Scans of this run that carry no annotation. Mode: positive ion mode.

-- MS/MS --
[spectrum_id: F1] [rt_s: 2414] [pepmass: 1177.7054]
n;mass;RelativeIntensity
1;884.733;15
2;885.729;40
3;886.692;100
4;1159.847;6

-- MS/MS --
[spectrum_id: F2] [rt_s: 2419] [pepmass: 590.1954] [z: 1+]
n;mass;RelativeIntensity
1;219.263;5
2;469.197;6
3;473.488;5
4;514.548;5
5;529.496;5
6;530.449;8
7;532.582;7
8;534.405;7
9;536.380;5
10;545.439;21
11;546.485;6
12;549.980;7
13;554.409;8
14;555.568;11
15;571.629;18
16;572.606;35
17;573.503;100
18;581.248;11

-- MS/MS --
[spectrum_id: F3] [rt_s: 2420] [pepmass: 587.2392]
n;mass;RelativeIntensity
1;211.198;22
2;213.204;5
3;340.071;3
4;341.160;4
5;342.140;15
6;568.517;7
7;569.700;33
8;570.307;100
9;570.921;3

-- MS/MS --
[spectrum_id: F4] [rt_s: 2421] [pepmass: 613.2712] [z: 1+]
n;mass;RelativeIntensity
1;350.006;18
2;356.175;23
3;357.156;24
4;358.134;39
5;418.490;10
6;468.546;22
7;480.585;11
8;525.301;25
9;539.504;10
10;550.201;14
11;553.357;14
12;554.271;12
13;555.361;35
14;581.548;18
15;594.683;17
16;595.574;100
17;596.577;39
18;605.294;21

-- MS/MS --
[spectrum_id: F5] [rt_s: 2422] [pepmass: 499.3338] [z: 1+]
n;mass;RelativeIntensity
1;387.208;14
2;443.271;100
3;499.333;15

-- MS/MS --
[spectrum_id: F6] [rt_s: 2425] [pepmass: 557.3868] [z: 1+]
n;mass;RelativeIntensity
1;385.302;32
2;426.459;20
3;427.328;49
4;431.419;17
5;453.681;17
6;469.364;17
7;472.191;19
8;497.474;36
9;499.335;17
10;501.489;27
11;512.276;21
12;514.413;25
13;515.033;20
14;522.083;19
15;535.649;37
16;538.458;18
17;539.630;78
18;540.506;100

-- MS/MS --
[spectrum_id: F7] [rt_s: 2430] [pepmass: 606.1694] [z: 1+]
n;mass;RelativeIntensity
1;184.066;20
2;239.257;3
3;265.195;13
4;266.259;3
5;458.440;3
6;488.434;5
7;521.187;4
8;529.761;5
9;546.947;3
10;548.244;5
11;549.221;3
12;561.565;4
13;562.847;4
14;571.562;3
15;587.604;12
16;588.569;100
17;589.544;8
18;597.975;8

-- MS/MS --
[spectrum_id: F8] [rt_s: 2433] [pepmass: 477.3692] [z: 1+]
n;mass;RelativeIntensity
1;185.171;8
2;209.162;6
3;321.777;6
4;329.198;11
5;335.865;6
6;360.269;7
7;363.433;6
8;385.258;6
9;392.102;6
10;403.386;6
11;419.299;14
12;420.416;11
13;421.413;7
14;432.274;23
15;441.445;8
16;442.353;7
17;459.479;100
18;460.486;64

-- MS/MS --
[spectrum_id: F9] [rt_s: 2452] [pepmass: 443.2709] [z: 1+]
n;mass;RelativeIntensity
1;180.184;4
2;191.197;3
3;205.136;2
4;215.084;3
5;239.168;3
6;257.228;3
7;331.393;3
8;339.321;2
9;341.694;2
10;355.367;6
11;369.342;2
12;383.355;7
13;385.419;4
14;387.366;100
15;388.344;5
16;411.412;3
17;424.888;3
18;426.521;10

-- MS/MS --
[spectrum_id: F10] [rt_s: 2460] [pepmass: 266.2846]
n;mass;RelativeIntensity
1;94.925;2
2;159.105;2
3;175.001;2
4;223.978;30
5;224.979;73
6;266.284;100

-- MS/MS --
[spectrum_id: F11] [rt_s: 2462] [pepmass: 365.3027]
n;mass;RelativeIntensity
1;93.016;2
2;95.085;3
3;101.011;2
4;109.101;3
5;123.116;5
6;137.131;3
7;141.969;2
8;165.163;3
9;192.147;2
10;226.022;2
11;284.061;2
12;347.332;5
13;365.304;100

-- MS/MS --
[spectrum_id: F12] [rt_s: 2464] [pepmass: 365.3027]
n;mass;RelativeIntensity
1;85.016;9
2;111.082;7
3;123.131;17
4;137.095;9
5;151.050;6
6;169.022;7
7;193.180;12
8;207.130;6
9;217.230;6
10;239.303;8
11;253.317;12
12;263.319;8
13;281.210;11
14;305.204;7
15;307.330;17
16;338.350;7
17;347.365;100
18;348.358;45

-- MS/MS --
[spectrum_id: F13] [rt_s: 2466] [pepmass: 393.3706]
n;mass;RelativeIntensity
1;113.098;6
2;148.984;22
3;150.028;11
4;151.027;15
5;165.114;7
6;166.989;6
7;193.227;6
8;221.113;6
9;277.309;20
10;280.169;10
11;281.265;22
12;308.187;6
13;333.084;17
14;335.377;11
15;347.334;6
16;349.306;10
17;375.336;100
18;376.352;49

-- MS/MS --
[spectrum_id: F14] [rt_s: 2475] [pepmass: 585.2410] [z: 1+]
n;mass;RelativeIntensity
1;211.171;25
2;291.164;4
3;316.721;3
4;323.380;3
5;340.056;9
6;341.124;4
7;367.351;4
8;398.696;3
9;445.306;3
10;499.328;5
11;500.256;8
12;519.417;3
13;523.749;4
14;525.524;11
15;527.239;12
16;567.589;59
17;568.312;100
18;576.510;6

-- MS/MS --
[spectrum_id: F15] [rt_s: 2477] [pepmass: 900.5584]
n;mass;RelativeIntensity
1;184.084;50
2;307.171;21
3;321.858;23
4;352.351;21
5;509.534;42
6;661.428;22
7;697.403;18
8;715.965;67
9;738.776;30
10;780.714;96
11;799.842;24
12;811.960;23
13;813.462;83
14;815.735;100
15;856.364;23
16;874.745;24
17;878.934;56
18;882.565;27

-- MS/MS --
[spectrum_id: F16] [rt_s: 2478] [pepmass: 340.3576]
n;mass;RelativeIntensity
1;83.096;6
2;87.960;13
3;111.094;7
4;149.111;10
5;150.134;7
6;153.945;7
7;157.142;12
8;193.126;7
9;238.235;7
10;266.296;8
11;267.204;17
12;268.282;19
13;282.247;7
14;285.344;11
15;295.222;7
16;297.185;23
17;323.278;100
18;325.210;10

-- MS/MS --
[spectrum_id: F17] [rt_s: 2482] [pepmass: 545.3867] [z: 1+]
n;mass;RelativeIntensity
1;227.174;9
2;299.277;12
3;313.382;18
4;347.943;10
5;405.126;9
6;461.109;13
7;471.461;9
8;486.712;15
9;489.484;17
10;492.515;10
11;498.294;18
12;499.847;12
13;500.496;56
14;501.875;11
15;504.164;12
16;509.483;16
17;527.459;100
18;528.330;22

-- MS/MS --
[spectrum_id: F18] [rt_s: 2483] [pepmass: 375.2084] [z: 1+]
n;mass;RelativeIntensity
1;151.003;2
2;319.140;100
3;320.176;13
4;357.430;9
5;359.174;5

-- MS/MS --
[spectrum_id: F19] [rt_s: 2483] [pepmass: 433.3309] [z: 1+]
n;mass;RelativeIntensity
1;91.945;4
2;95.086;5
3;98.984;100
4;128.953;11
5;136.080;5
6;136.103;5
7;149.023;96
8;207.192;5
9;208.954;16
10;210.950;22
11;218.873;4
12;270.264;5
13;310.061;5
14;320.149;6
15;340.775;5
16;353.062;6
17;377.214;33

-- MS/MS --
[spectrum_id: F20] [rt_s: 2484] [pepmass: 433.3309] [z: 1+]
n;mass;RelativeIntensity
1;85.055;29
2;126.987;57
3;141.107;37
4;149.111;7
5;167.039;11
6;181.038;7
7;210.978;7
8;275.220;44
9;289.199;37
10;293.184;100
11;307.256;52
12;319.378;6
13;320.967;36
14;322.985;23
15;376.306;9
16;377.243;29
17;415.487;49
18;416.357;16

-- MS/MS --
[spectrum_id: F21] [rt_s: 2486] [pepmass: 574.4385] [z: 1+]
n;mass;RelativeIntensity
1;285.259;29
2;313.238;83
3;314.328;43
4;338.416;32
5;339.344;40
6;340.372;30
7;487.456;100
8;489.442;29
9;511.561;32
10;514.245;25
11;515.518;62
12;516.350;31
13;517.342;30
14;529.599;34
15;539.507;29
16;555.743;27
17;556.780;99
18;557.599;64

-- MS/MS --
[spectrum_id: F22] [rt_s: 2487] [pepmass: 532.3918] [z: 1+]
n;mass;RelativeIntensity
1;319.144;3
2;375.208;79
3;431.270;100
4;487.332;44

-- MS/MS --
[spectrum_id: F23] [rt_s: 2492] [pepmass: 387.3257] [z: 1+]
n;mass;RelativeIntensity
1;159.112;2
2;173.154;10
3;177.194;3
4;201.122;100
5;202.205;5
6;203.126;2
7;217.141;6
8;219.182;6
9;243.153;9
10;289.194;2
11;303.143;6
12;327.217;3
13;329.340;4
14;351.376;2
15;369.365;14
16;370.290;5

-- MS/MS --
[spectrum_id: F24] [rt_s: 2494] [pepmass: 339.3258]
n;mass;RelativeIntensity
1;95.085;89
2;97.101;62
3;109.101;71
4;111.117;39
5;123.117;52
6;125.132;9
7;135.117;7
8;137.132;34
9;151.148;13
10;163.148;5
11;165.164;7
12;179.180;6
13;247.242;7
14;249.258;25
15;265.252;6
16;267.268;100
17;304.309;6
18;322.319;10

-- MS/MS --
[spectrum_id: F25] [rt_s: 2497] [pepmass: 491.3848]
n;mass;RelativeIntensity
1;123.104;5
2;251.149;5
3;321.389;6
4;347.423;6
5;358.981;7
6;389.424;12
7;403.361;6
8;406.119;7
9;431.477;34
10;432.443;9
11;433.456;23
12;434.513;10
13;435.396;14
14;447.928;5
15;455.461;15
16;473.464;100
17;474.425;18
18;483.180;25

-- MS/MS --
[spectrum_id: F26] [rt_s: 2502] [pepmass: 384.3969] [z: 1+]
n;mass;RelativeIntensity
1;91.094;9
2;103.014;11
3;123.063;11
4;155.095;7
5;161.024;8
6;169.101;8
7;216.186;10
8;283.309;9
9;285.198;9
10;298.984;14
11;310.345;67
12;311.696;7
13;328.334;8
14;339.303;17
15;342.393;7
16;356.351;27
17;366.338;100
18;367.303;42

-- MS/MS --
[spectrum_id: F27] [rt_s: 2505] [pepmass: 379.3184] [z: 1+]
n;mass;RelativeIntensity
1;123.144;6
2;125.028;6
3;151.079;9
4;165.136;9
5;169.153;5
6;179.108;11
7;193.244;7
8;197.173;11
9;207.224;7
10;211.127;7
11;221.276;6
12;225.249;6
13;253.271;13
14;267.194;11
15;319.091;6
16;343.335;12
17;361.380;100
18;370.758;7

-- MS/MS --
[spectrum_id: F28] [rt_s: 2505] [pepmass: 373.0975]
n;mass;RelativeIntensity
1;107.079;4
2;107.108;3
3;128.953;7
4;140.066;4
5;246.960;9
6;259.004;4
7;268.997;18
8;283.265;9
9;284.727;3
10;285.010;13
11;286.010;8
12;287.007;58
13;289.865;4
14;313.186;4
15;323.123;3
16;357.067;100

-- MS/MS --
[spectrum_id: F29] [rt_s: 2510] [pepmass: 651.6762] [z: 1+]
n;mass;RelativeIntensity
1;98.872;5
2;137.823;5
3;151.015;7
4;184.073;73
5;185.077;13
6;215.014;5
7;257.936;5
8;315.749;5
9;326.342;100
10;341.939;5
11;462.015;5
12;486.432;5
13;530.163;5

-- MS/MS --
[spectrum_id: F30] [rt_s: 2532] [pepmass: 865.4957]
n;mass;RelativeIntensity
1;463.252;46
2;464.377;8
3;481.270;3
4;509.256;100
5;510.263;21
6;527.296;4
7;806.726;5
8;847.661;8
9;848.646;2

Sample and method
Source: Homo sapiens
Instrument: LTQ Orbitrap Velos
Preparation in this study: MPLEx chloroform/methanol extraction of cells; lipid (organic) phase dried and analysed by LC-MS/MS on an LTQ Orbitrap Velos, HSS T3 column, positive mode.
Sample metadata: method: lipidomics LC-MS/MS, positive mode, HSS T3, LTQ Orbitrap Velos; material: primary lung fibroblasts; treatment: icMERS-CoV infection; time: 24 h
Data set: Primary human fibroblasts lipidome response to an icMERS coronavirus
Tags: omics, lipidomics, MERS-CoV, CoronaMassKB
